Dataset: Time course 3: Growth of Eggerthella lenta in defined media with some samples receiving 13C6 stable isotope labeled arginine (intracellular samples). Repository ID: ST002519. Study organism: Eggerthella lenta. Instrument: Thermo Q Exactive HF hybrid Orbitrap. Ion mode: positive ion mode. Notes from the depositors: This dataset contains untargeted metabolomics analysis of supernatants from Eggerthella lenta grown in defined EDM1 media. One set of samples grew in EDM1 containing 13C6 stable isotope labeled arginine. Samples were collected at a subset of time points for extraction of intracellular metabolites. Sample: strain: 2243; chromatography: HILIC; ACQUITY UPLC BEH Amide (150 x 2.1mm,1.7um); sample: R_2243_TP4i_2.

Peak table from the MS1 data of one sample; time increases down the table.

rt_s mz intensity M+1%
324 258.170 6.5e5 13
324 214.109 3.5e5 -
324 214.029 1.7e5 -
324 145.097 9.9e4 -
324 196.149 5.6e4 -
324 197.002 4.5e4 -
324 61.048 4.1e4 -
325 214.147 3.4e5 13
325 196.220 7.4e4 -
325 143.118 5.5e4 -
325 230.248 4.5e4 -
325 244.867 4.3e4 -
325 77.039 6.8e5 -
325 99.014 1.2e5 -
325 98.984 6.6e4 -
325 196.117 5.7e4 -
325 159.149 5.5e4 -
325 141.968 5.3e4 -
325 144.081 4.8e4 -
325 184.145 4.6e4 -
325 140.967 3.9e4 -
326 127.073 1.8e5 -
326 293.191 1.8e5 26
326 214.122 7.0e4 -
326 585.376 5.6e4 -
326 206.067 4.0e4 -
327 198.177 2.5e5 -
327 182.976 1.2e5 -
327 226.090 9.9e4 -
327 97.076 7.6e4 -
327 126.103 5.4e4 -
327 115.095 4.3e4 -
327 100.932 1.6e5 -
327 392.247 7.4e4 -
327 89.060 6.7e4 -
327 300.127 6.2e4 -
327 215.035 3.9e4 -
328 214.978 8.8e4 -
328 213.208 8.4e4 -
328 227.220 5.7e4 -
329 134.081 1.7e5 -
329 196.184 8.9e4 -
329 76.076 2.7e5 -
329 371.316 5.9e4 -
329 68.050 4.7e4 -
330 286.159 4.8e4 -
330 260.151 4.1e4 -
330 106.050 4.6e4 -
330 154.967 3.9e4 -
331 121.065 3.0e5 -
331 130.050 1.0e5 -
331 214.050 5.9e4 -
331 77.039 6.5e5 -
331 110.060 8.1e4 -
331 271.178 7.2e4 -
331 74.100 7.0e4 -
332 293.191 1.5e5 -
332 99.014 7.4e4 -
332 217.098 7.4e4 -
332 214.122 7.3e4 -
332 159.027 5.5e4 -
332 218.154 5.4e4 -
333 196.180 1.8e5 -
333 197.168 9.2e4 -
333 237.160 8.7e4 -
333 196.150 5.7e4 -
333 306.191 5.0e4 -
333 120.066 2.3e5 -
333 148.043 2.2e5 -
333 196.118 6.1e4 -
333 213.208 5.8e4 -
333 628.383 5.7e4 -
333 231.127 4.7e4 -
333 208.170 4.3e4 -
335 214.030 2.9e5 13
335 143.959 2.3e5 -
335 86.060 9.8e4 -
335 198.195 8.2e4 -
335 213.967 4.2e4 -
335 224.989 4.2e4 -
335 234.956 4.2e4 -
335 90.092 3.8e5 -
335 158.035 4.3e4 -
336 434.781 1.2e5 -
336 78.042 4.4e4 -
336 146.118 5.5e5 7
336 214.150 2.4e5 -
337 210.125 6.7e4 -
337 118.067 6.2e4 -
337 196.223 4.8e4 -
337 214.126 7.9e4 -
338 61.040 2.7e5 -
339 228.232 4.7e4 -
340 112.087 2.4e5 -
340 60.058 1.2e5 -
340 256.101 8.0e4 -
340 562.344 4.7e4 -
341 60.045 6.9e5 5
341 152.048 7.7e4 -
341 127.123 5.9e4 -
341 237.232 4.6e4 -
341 196.190 4.6e4 -
341 106.050 4.0e4 -
341 214.070 3.8e5 8
341 214.112 2.3e5 -
341 214.150 2.1e5 -
341 196.153 8.2e4 -
341 462.147 4.1e4 -
342 104.107 4.6e5 -
342 92.037 3.8e5 -
342 198.177 2.4e5 -
342 197.168 1.1e5 -
342 240.207 6.0e4 -
342 606.370 5.1e4 -
342 99.014 4.9e4 -
342 214.033 3.1e5 -
342 196.179 2.2e5 -
342 150.059 1.5e5 -
342 215.105 1.2e5 -
342 584.357 5.8e4 -
342 214.212 5.5e4 -
342 435.282 4.7e4 -
342 139.999 4.5e4 -
342 97.971 4.2e4 -
343 77.039 6.3e5 7
343 214.977 7.6e4 -
343 213.208 7.3e4 -
344 231.103 5.6e4 -
344 141.954 7.3e4 -
344 141.953 6.9e4 -
344 658.403 4.5e4 -
344 223.054 4.4e4 -
345 90.055 4.6e5 -
345 70.065 3.0e5 -
345 226.090 8.2e4 -
345 112.051 7.5e4 -
345 99.055 4.6e4 -
345 241.204 4.8e5 33
345 214.035 2.6e5 -
345 214.053 8.0e4 -
345 214.130 6.3e4 -
345 200.074 6.0e4 -
346 227.220 4.1e4 -
347 198.196 8.7e4 -
347 254.223 5.8e4 -
347 219.048 5.3e4 -
347 231.130 7.5e4 -
348 74.060 3.1e5 -
349 152.071 6.5e4 -
349 106.050 4.5e4 -
349 88.022 3.8e4 -
350 60.058 1.3e5 -
350 158.024 1.3e5 -
350 184.181 5.5e4 -
350 196.187 5.4e4 -
350 446.260 4.5e4 -
350 77.039 6.4e5 -
350 60.045 5.5e5 -
350 196.180 2.2e5 -
350 198.196 9.3e4 -
350 402.234 5.4e4 -
350 221.128 4.5e4 -
351 197.168 8.9e4 -
351 233.122 6.1e4 -
351 118.070 4.2e4 -
351 120.081 2.5e5 -
351 214.112 2.4e5 -
351 222.149 2.1e5 -
351 294.174 6.5e4 -
351 182.976 4.4e4 -
351 188.129 4.3e4 -
352 88.112 9.0e4 -
352 358.208 7.9e4 -
352 237.160 4.8e4 -
354 260.151 4.0e4 -
354 112.051 2.7e5 -
354 235.119 9.3e4 -
354 106.050 4.4e4 -
355 77.039 6.2e5 -
355 158.024 1.3e5 -
355 228.098 5.7e4 -
355 228.232 5.2e4 -
355 324.184 4.9e4 -
355 60.064 3.4e5 -
355 186.113 6.3e4 -
355 214.136 5.3e4 -
356 161.092 2.6e5 -
356 144.066 1.5e5 -
356 314.181 1.3e5 -
356 258.127 8.1e4 -
356 214.057 7.8e4 -
356 231.103 5.8e4 -
356 141.954 5.6e4 -
356 74.095 5.0e4 -
356 213.968 4.0e4 -
356 196.155 9.6e4 -
356 195.123 7.1e4 -
356 78.042 5.3e4 -
356 159.027 4.6e4 -
356 103.087 4.1e4 -
357 154.109 7.5e4 -
357 231.129 6.5e4 -
357 141.967 5.1e4 -
357 227.220 4.2e4 -
358 225.159 6.0e4 -
358 540.331 4.5e4 -
359 172.119 8.5e4 -
359 196.188 5.6e4 -
359 322.194 4.6e4 -
360 77.037 8.5e4 -
360 214.060 8.1e4 -
360 198.177 2.4e5 -
360 226.090 8.6e4 -
360 239.150 4.0e4 -
361 265.177 8.4e4 -
361 198.195 7.0e4 -
361 214.126 6.7e4 -
361 194.139 4.6e4 -
361 78.042 4.4e4 -
362 214.067 1.9e5 -
362 214.134 5.5e4 -
362 196.151 5.0e4 -
362 159.027 4.9e4 -
363 214.031 3.0e5 -
363 223.144 7.8e4 -
363 273.207 6.0e4 -
364 128.118 2.0e5 -
364 214.052 7.4e4 -
364 214.204 5.7e4 -
364 115.087 4.2e5 -
364 90.091 1.2e5 -
364 76.039 8.1e4 -
364 132.113 6.7e4 -
364 214.070 3.3e5 -
364 224.128 1.7e5 -
364 150.059 1.5e5 -
364 237.160 1.1e5 -
365 198.177 2.3e5 -
365 214.112 2.3e5 -
365 207.113 5.1e4 -
365 213.976 4.8e4 -
365 214.129 4.6e4 -
365 202.090 4.1e4 -
366 214.972 1.4e5 -
366 213.214 1.3e5 -
366 214.029 2.2e5 -
366 214.038 9.4e4 -
366 197.168 7.9e4 -
367 214.060 7.9e4 -
368 362.759 2.3e5 33
369 60.056 3.6e5 -
369 256.851 1.8e5 40
369 140.090 1.4e5 -
369 125.108 1.2e5 -
369 584.357 4.1e4 -
370 102.091 9.0e4 -
370 214.126 5.7e4 -
370 234.956 4.3e4 -
370 384.773 4.9e5 39
370 98.071 1.4e5 -
370 526.362 1.2e5 54
371 211.144 2.8e5 -
371 351.244 1.6e5 54
371 214.057 9.1e4 -
371 269.089 7.6e4 -
371 196.220 6.5e4 -
371 441.332 5.1e4 -
371 158.165 4.7e4 -
371 134.081 4.6e4 -
371 117.079 4.1e4 -
371 137.046 1.8e5 -
371 214.067 1.4e5 -
371 197.168 8.8e4 -
371 118.068 4.2e4 -
371 310.169 4.0e4 -
372 61.053 1.8e5 -
373 215.105 1.4e5 -
373 198.196 8.0e4 -
373 231.130 6.6e4 -
373 77.039 6.3e5 -
373 243.685 4.7e5 -
373 213.207 1.0e5 -
373 214.122 9.1e4 -
373 214.978 7.7e4 -
373 196.117 5.6e4 -
373 219.048 5.2e4 -
373 360.201 3.8e4 -
374 199.157 4.5e5 18
374 214.030 2.3e5 15
374 239.139 2.1e5 -
374 170.093 1.6e5 -
374 485.359 1.3e5 31
374 196.153 6.8e4 -
374 198.177 2.5e5 -
374 214.150 2.2e5 -
374 214.116 1.7e5 -
375 125.108 1.2e5 -
375 186.059 9.4e4 -
375 196.121 6.8e4 -
375 207.113 5.3e4 -
375 106.050 4.9e4 -
376 225.123 3.6e5 13
376 234.115 6.0e4 -
376 158.019 4.6e4 -
376 78.042 5.1e4 -
376 159.027 3.9e4 -
378 214.109 2.7e5 -
378 200.074 5.8e4 -
378 297.181 4.4e4 -
378 196.156 9.3e4 -
378 208.154 7.6e4 -
378 196.186 5.2e4 -
378 188.129 4.3e4 -
378 142.098 4.2e4 -
379 93.074 7.4e4 -
379 72.081 6.8e5 -
379 214.147 3.4e5 -
379 196.180 1.8e5 -
379 106.050 3.9e4 -
380 214.119 1.3e5 -
380 197.168 9.2e4 -
380 253.128 7.6e4 -
380 197.129 5.0e4 -
380 118.070 4.2e4 -
380 78.042 4.0e4 -
381 214.045 4.6e4 -
381 136.097 1.9e5 -
381 239.139 1.1e5 -
382 113.964 3.3e5 -
382 270.155 1.1e5 -
382 198.194 7.0e4 -
383 84.081 8.2e4 -
383 159.027 4.1e4 -
383 60.045 2.8e5 -
383 73.076 2.2e5 -
383 86.060 2.1e5 -
383 173.129 8.7e4 -
383 196.118 5.2e4 -
384 77.039 6.5e5 -
384 214.032 3.1e5 12
384 214.050 8.1e4 -
384 214.133 6.7e4 -
384 214.150 2.5e5 -
385 198.177 2.6e5 -
385 196.162 2.4e5 -
385 196.152 6.3e4 -
386 102.128 2.7e5 -
386 106.086 2.5e5 -
386 196.181 1.7e5 -
386 165.125 4.0e4 -
386 97.969 5.2e5 -
386 90.055 4.0e5 -
386 214.144 1.9e5 -
386 196.156 7.2e4 -
386 219.048 6.6e4 -
386 277.860 5.9e4 -
386 584.357 5.7e4 -
386 214.130 5.6e4 -
386 193.930 5.0e4 -
387 115.087 3.7e5 -
387 170.027 1.5e5 -
387 117.139 9.6e4 -
387 214.123 8.6e4 -
387 214.053 7.2e4 -
387 64.016 5.7e4 -
388 214.127 8.0e4 -
388 198.196 7.0e4 -
388 214.028 1.7e5 -
388 214.038 1.1e5 -
388 78.042 4.5e4 -
389 209.128 1.4e5 -
389 145.134 4.4e4 -
389 180.102 9.8e4 -
390 115.087 3.5e5 -
390 260.151 5.0e4 -
391 73.076 2.2e5 -
391 197.168 9.3e4 -
391 214.212 4.7e4 -
391 133.927 4.0e4 -
392 606.372 3.9e4 -
393 146.118 2.3e5 11
393 198.177 2.3e5 -
393 106.086 2.0e5 -
393 215.081 8.7e4 -
393 196.152 5.5e4 -
393 90.055 3.3e5 -
394 92.037 2.9e5 -
394 214.146 2.8e5 12
394 196.160 2.3e5 -
394 76.076 8.4e4 -
394 213.972 3.9e4 -
394 156.150 3.9e4 -
394 60.045 2.8e5 -
394 102.128 2.8e5 -
394 95.049 1.9e5 -
395 90.055 4.4e5 -
395 214.109 2.5e5 -
395 105.045 1.9e5 -
395 132.105 5.8e4 -
395 254.161 5.7e4 -
